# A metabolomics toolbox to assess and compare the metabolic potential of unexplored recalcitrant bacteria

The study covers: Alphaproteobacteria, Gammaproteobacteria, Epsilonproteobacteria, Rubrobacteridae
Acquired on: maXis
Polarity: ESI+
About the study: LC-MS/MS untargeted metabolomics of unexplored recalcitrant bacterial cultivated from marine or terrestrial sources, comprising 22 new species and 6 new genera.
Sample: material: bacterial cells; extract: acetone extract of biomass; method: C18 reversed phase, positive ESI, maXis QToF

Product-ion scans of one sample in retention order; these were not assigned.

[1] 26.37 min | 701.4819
S (50-100%): [701.481]
W (0-15%): [283.264, 309.280, 310.282, 699.489, 699.563]

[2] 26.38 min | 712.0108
S (50-100%): [309.279]
M (15-50%): [310.282]

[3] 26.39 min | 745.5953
S (50-100%): [714.489, 714.991, 745.595]
M (15-50%): [715.492]

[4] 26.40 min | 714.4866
S (50-100%): [714.489]
W (0-15%): [309.279, 310.283]

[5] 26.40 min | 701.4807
S (50-100%): [701.481]
W (0-15%): [283.264, 309.279, 699.482, 699.565]

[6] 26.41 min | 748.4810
S (50-100%): [714.490, 714.992]
M (15-50%): [715.493, 746.599]
W (0-15%): [691.598, 715.995]

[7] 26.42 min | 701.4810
S (50-100%): [701.481]
W (0-15%): [226.951, 283.263, 284.266, 309.280, 699.565]

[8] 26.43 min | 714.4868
S (50-100%): [714.489]
W (0-15%): [309.279, 310.282]

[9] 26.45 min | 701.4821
S (50-100%): [701.481]
W (0-15%): [137.068, 226.951, 283.264, 284.267, 309.279, 310.282, 699.566]

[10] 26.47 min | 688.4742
S (50-100%): [688.473]
W (0-15%): [283.263, 309.279]

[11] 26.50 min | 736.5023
S (50-100%): [736.502]
W (0-15%): [70.065, 96.081, 116.071, 309.279, 677.584, 678.585, 701.483, 701.985, 702.483]

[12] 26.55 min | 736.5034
S (50-100%): [736.503]
W (0-15%): [96.081, 309.279, 310.283, 677.584, 678.589]

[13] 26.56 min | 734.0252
S (50-100%): [309.279]
M (15-50%): [310.282]
W (0-15%): [96.081, 677.581, 734.025]

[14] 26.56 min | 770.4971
S (50-100%): [736.502, 737.004]
M (15-50%): [737.505]
W (0-15%): [713.580, 738.007, 738.509]

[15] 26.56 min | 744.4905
S (50-100%): [744.491]
W (0-15%): [714.489]

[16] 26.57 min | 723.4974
S (50-100%): [723.495]
W (0-15%): [283.263, 309.279, 721.504, 721.548]

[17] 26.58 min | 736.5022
S (50-100%): [736.503]
W (0-15%): [309.280, 310.283, 677.583]

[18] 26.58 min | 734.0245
S (50-100%): [309.279]
M (15-50%): [310.283]
W (0-15%): [69.070, 677.583, 734.023]

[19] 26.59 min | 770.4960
S (50-100%): [736.502, 737.004]
M (15-50%): [737.505]
W (0-15%): [713.580, 738.009]

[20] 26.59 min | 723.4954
S (50-100%): [723.495]
W (0-15%): [283.263, 309.279, 721.547]

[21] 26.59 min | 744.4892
S (50-100%): [744.490]
W (0-15%): [309.279]

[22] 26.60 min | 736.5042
S (50-100%): [736.504]
W (0-15%): [96.081, 309.280, 310.283, 677.583]

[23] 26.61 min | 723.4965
S (50-100%): [723.495]
W (0-15%): [283.264, 309.280, 665.581, 721.500, 721.547]

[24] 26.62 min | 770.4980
S (50-100%): [736.502, 737.004]
M (15-50%): [737.506]
W (0-15%): [738.006]

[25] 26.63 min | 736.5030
S (50-100%): [736.503]
W (0-15%): [309.280, 310.283, 677.585]

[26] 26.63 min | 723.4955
S (50-100%): [723.495]
W (0-15%): [283.265, 309.280, 665.583, 721.543]

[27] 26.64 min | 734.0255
S (50-100%): [309.280]
M (15-50%): [310.283]
W (0-15%): [81.070, 96.081, 677.584, 734.026]

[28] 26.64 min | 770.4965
S (50-100%): [736.503, 737.005]
M (15-50%): [737.506]
W (0-15%): [713.581, 738.008]

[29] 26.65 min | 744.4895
S (50-100%): [744.490]
W (0-15%): [309.279]

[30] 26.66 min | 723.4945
S (50-100%): [723.494]
W (0-15%): [283.263, 284.266, 309.279, 310.283, 665.581, 721.546]

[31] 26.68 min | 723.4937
S (50-100%): [723.494]
W (0-15%): [283.264, 309.279, 665.583]

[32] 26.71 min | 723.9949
S (50-100%): [723.997]
W (0-15%): [665.582, 666.587]

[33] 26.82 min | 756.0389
S (50-100%): [309.279]
M (15-50%): [310.284]

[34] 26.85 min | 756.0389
S (50-100%): [309.280]
M (15-50%): [310.282]
W (0-15%): [756.035]

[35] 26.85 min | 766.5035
S (50-100%): [766.502]
M (15-50%): [765.525]
W (0-15%): [766.024]

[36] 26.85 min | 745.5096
S (50-100%): [745.507]
M (15-50%): [691.598]
W (0-15%): [70.065, 110.097, 116.071]

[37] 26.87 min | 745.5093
S (50-100%): [745.508]
M (15-50%): [691.599]
W (0-15%): [70.066, 110.096, 283.263]

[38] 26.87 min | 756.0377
S (50-100%): [309.280]
M (15-50%): [310.283]
W (0-15%): [756.040]

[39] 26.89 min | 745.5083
S (50-100%): [745.507]
W (0-15%): [70.065, 110.097, 283.265, 691.599]

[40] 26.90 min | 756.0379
S (50-100%): [309.278]
M (15-50%): [310.283]
W (0-15%): [69.069, 81.070, 311.285, 753.997, 756.036]

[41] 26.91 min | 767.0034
S (50-100%): [766.504, 767.004]
W (0-15%): [765.526, 766.023]

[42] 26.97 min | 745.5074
S (50-100%): [745.507]
W (0-15%): [70.065, 110.096, 116.071, 283.263, 309.279, 691.597]

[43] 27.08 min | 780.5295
S (50-100%): [780.528]
W (0-15%): [309.278, 465.306, 720.623, 721.543, 722.552, 725.582, 745.506, 746.011, 746.511, 778.663]

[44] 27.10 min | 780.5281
S (50-100%): [780.529]
W (0-15%): [309.279, 465.306, 719.625, 721.546, 725.581, 745.500, 778.663]

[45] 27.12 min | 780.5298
S (50-100%): [780.530]
W (0-15%): [265.964, 309.279, 310.283, 465.309, 721.549, 725.581, 778.053, 778.555, 778.662]

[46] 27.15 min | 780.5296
S (50-100%): [780.530]
W (0-15%): [265.964, 309.280, 310.282, 465.307, 719.621, 721.548, 725.580, 778.056, 778.555, 778.663]

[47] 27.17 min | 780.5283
S (50-100%): [780.529]
W (0-15%): [265.964, 309.280, 310.283, 721.547, 725.581, 778.054, 778.553]

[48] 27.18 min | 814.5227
S (50-100%): [780.530, 781.032]
M (15-50%): [781.533]
W (0-15%): [782.034]

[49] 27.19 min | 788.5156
S (50-100%): [788.516]
W (0-15%): [439.291, 721.546, 722.550]

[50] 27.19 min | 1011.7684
S (50-100%): [1011.767]
W (0-15%): [465.307]

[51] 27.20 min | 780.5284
S (50-100%): [780.529]
W (0-15%): [309.279, 310.283, 721.546, 725.580, 778.552]

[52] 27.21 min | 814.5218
S (50-100%): [780.529, 781.031, 781.532]
M (15-50%): [782.032]
W (0-15%): [782.533]

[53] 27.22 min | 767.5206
S (50-100%): [767.520]
W (0-15%): [90.977, 309.280, 713.580]

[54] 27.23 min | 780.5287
S (50-100%): [780.528]
W (0-15%): [309.279, 310.283, 725.578, 778.052, 778.553]

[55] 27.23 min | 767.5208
S (50-100%): [767.521]
W (0-15%): [90.977, 226.953, 283.264, 309.280, 713.578]

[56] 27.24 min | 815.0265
S (50-100%): [780.528, 781.030]
M (15-50%): [781.532, 782.033]
W (0-15%): [782.534]

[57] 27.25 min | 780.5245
S (50-100%): [780.528]
W (0-15%): [309.279, 310.283, 721.547, 725.580, 778.048, 778.552]

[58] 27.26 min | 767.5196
S (50-100%): [767.521]
W (0-15%): [283.265, 309.278, 713.580]

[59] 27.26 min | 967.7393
S (50-100%): [967.743]
W (0-15%): [780.531]

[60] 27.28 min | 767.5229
S (50-100%): [767.522]
W (0-15%): [226.952, 283.264, 309.281, 713.581]

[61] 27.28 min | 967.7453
S (50-100%): [967.743]

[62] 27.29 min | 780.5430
S (50-100%): [309.279]
M (15-50%): [310.283, 721.548, 725.582]
W (0-15%): [265.963, 465.305, 778.051, 778.550]

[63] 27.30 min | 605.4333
S (50-100%): [605.431]
M (15-50%): [265.963]
W (0-15%): [85.998, 90.977, 129.987, 226.953]
